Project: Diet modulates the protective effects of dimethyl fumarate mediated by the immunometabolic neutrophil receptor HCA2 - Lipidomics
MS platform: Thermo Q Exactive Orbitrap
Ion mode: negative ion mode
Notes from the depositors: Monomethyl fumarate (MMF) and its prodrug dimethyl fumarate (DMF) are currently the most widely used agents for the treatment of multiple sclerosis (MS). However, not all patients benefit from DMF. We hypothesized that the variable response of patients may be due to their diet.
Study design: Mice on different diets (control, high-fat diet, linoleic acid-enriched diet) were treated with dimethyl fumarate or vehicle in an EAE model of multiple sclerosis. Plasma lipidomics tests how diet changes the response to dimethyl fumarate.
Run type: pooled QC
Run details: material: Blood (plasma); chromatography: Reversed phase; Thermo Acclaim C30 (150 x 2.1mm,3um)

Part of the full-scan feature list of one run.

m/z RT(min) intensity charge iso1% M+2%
650.610 14.89 2.8e5 1 62 -
2363.552 14.89 2.7e5 - - -
987.633 14.89 2.4e5 - - -
2119.937 14.89 1.9e5 - - -
1728.313 14.89 1.5e5 - - -
1037.678 14.89 1.0e5 - - -
794.651 14.95 5.2e5 - - -
618.583 14.95 4.7e5 1 44 -
1618.877 14.95 4.4e5 1 78 -
1466.908 14.95 4.3e5 1 60 -
798.566 14.95 3.1e5 - - -
1131.630 14.95 2.3e5 - - -
1051.609 14.95 2.1e5 - - -
1211.631 14.95 1.4e5 - - -
1105.854 14.95 1.3e5 - - -
1275.554 14.95 1.3e5 - - -
315.042 14.95 8.9e4 - - -
800.619 15.01 3.0e5 1 50 -
1266.603 15.01 2.9e5 - - -
1333.588 15.01 2.9e5 - - -
1119.595 15.01 1.6e5 1 84 -
1214.600 15.01 8.8e4 - - -
1644.338 15.06 5.4e5 1 99 56
592.568 15.06 5.2e5 1 35 -
928.628 15.06 4.9e5 1 58 -
1712.325 15.06 4.8e5 1 106 59
902.612 15.06 4.6e5 - - -
774.602 15.06 3.8e5 - - -
1780.310 15.06 3.1e5 1 109 74
1848.297 15.06 2.6e5 1 102 60
996.615 15.06 2.2e5 - - -
993.712 15.06 1.8e5 - - -
1647.300 15.06 1.7e5 1 118 -
1716.290 15.06 1.6e5 - - -
840.614 15.06 1.5e5 - - -
1984.277 15.06 1.1e5 1 112 -
1784.280 15.06 9.5e4 - - -
1188.587 15.06 8.7e4 - - -
1079.639 15.06 5.7e4 - - -
1618.322 15.12 5.4e5 1 99 54
1686.308 15.12 4.0e5 1 101 61
821.632 15.12 3.4e5 1 44 34
1279.826 15.12 3.2e5 1 81 37
1754.295 15.12 3.0e5 1 117 -
822.566 15.12 3.0e5 - - -
769.623 15.12 2.7e5 - - -
863.687 15.12 2.5e5 1 58 -
1113.564 15.12 2.4e5 1 61 -
970.598 15.12 2.3e5 - - -
1181.553 15.12 2.0e5 1 51 -
1890.269 15.12 2.0e5 1 107 72
887.658 15.12 1.8e5 - - -
999.572 15.12 1.7e5 1 61 -
1916.286 15.12 1.7e5 1 113 -
864.614 15.12 1.6e5 - - -
1093.578 15.12 1.5e5 1 57 39
991.607 15.12 1.2e5 - - -
655.564 15.12 1.1e5 - - -
1161.567 15.12 1.1e5 1 68 -
1852.263 15.12 1.0e5 - - -
2053.256 15.12 9.8e4 - - -
1185.613 15.12 9.3e4 1 71 -
1067.561 15.12 8.6e4 - - -
1027.595 15.12 8.1e4 - - -
900.600 15.12 5.5e4 - - -
916.568 15.16 6.7e5 1 42 15
876.681 15.16 6.2e5 1 41 -
1171.598 15.16 5.6e5 1 54 22
977.590 15.16 4.3e5 1 54 21
1239.585 15.16 3.9e5 1 49 -
984.556 15.16 3.2e5 1 52 22
1045.577 15.16 2.8e5 1 60 -
1822.282 15.16 2.4e5 1 118 -
913.668 15.16 2.4e5 1 51 -
1567.252 15.16 2.4e5 - - -
1307.572 15.16 2.0e5 1 73 -
889.622 15.16 1.9e5 - - -
1049.639 15.16 1.8e5 1 43 -
1052.611 15.16 1.5e5 1 63 -
944.669 15.16 1.5e5 - - -
1117.627 15.16 1.5e5 1 56 -
1120.529 15.16 1.4e5 - - -
981.654 15.16 1.4e5 1 45 -
931.586 15.16 1.4e5 - - -
1064.602 15.16 1.2e5 - - -
892.646 15.16 1.2e5 - - -
1249.539 15.16 9.3e4 - - -
1188.517 15.16 8.4e4 - - -
1321.588 15.16 7.5e4 - - -
1029.606 15.16 6.4e4 - - -
883.693 15.21 3.0e5 1 69 29
680.620 15.21 2.8e5 1 58 -
1052.543 15.21 2.3e5 1 49 -
1777.309 15.21 1.9e5 - - -
938.784 15.21 1.8e5 - - -
726.627 15.21 1.7e5 1 47 -
1375.559 15.21 1.6e5 1 52 -
734.632 15.21 1.6e5 - - -
1443.548 15.21 1.4e5 - - -
784.622 15.21 1.2e5 - - -
